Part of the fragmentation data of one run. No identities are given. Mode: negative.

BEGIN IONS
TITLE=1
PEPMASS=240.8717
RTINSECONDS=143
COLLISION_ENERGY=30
55.747 11
240.872 100
END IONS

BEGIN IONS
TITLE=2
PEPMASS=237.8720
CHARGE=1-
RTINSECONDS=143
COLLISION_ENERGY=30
54.052 52
168.207 43
219.033 52
237.871 100
END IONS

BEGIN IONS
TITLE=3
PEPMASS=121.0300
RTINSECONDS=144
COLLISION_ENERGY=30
119.091 20
121.030 100
END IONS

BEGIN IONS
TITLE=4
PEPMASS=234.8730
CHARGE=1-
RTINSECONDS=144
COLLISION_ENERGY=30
50.319 3
234.873 100
END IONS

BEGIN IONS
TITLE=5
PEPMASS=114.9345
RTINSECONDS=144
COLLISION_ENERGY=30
43.357 8
70.153 8
76.498 8
94.700 7
107.951 8
114.935 100
END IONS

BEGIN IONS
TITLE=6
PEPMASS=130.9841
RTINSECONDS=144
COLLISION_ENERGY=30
51.617 47
76.743 45
89.576 47
102.989 100
END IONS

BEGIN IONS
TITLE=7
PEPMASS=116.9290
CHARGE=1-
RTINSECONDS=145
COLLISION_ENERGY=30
73.030 1
99.926 2
116.929 100
END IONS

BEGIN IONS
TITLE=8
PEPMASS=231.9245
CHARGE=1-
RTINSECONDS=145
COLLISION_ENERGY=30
62.562 42
70.303 47
83.188 48
151.968 100
END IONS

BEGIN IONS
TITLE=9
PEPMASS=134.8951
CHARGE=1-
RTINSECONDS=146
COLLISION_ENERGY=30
83.014 6
119.867 6
134.895 100
END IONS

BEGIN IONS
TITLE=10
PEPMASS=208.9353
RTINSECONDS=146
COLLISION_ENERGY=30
76.798 78
181.338 100
END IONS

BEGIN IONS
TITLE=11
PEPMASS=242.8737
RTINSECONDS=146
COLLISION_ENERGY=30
115.985 38
139.922 29
242.875 100
END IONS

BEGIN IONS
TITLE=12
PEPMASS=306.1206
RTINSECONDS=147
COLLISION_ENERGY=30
68.865 94
72.707 68
173.267 100
192.622 86
END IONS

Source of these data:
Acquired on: Thermo Orbitrap Exploris 120
Method: negative ion mode
Treatment: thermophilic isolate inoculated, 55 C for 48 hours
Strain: isolate DR1
Material: sterilized milk culture
Group: thermophile
Sample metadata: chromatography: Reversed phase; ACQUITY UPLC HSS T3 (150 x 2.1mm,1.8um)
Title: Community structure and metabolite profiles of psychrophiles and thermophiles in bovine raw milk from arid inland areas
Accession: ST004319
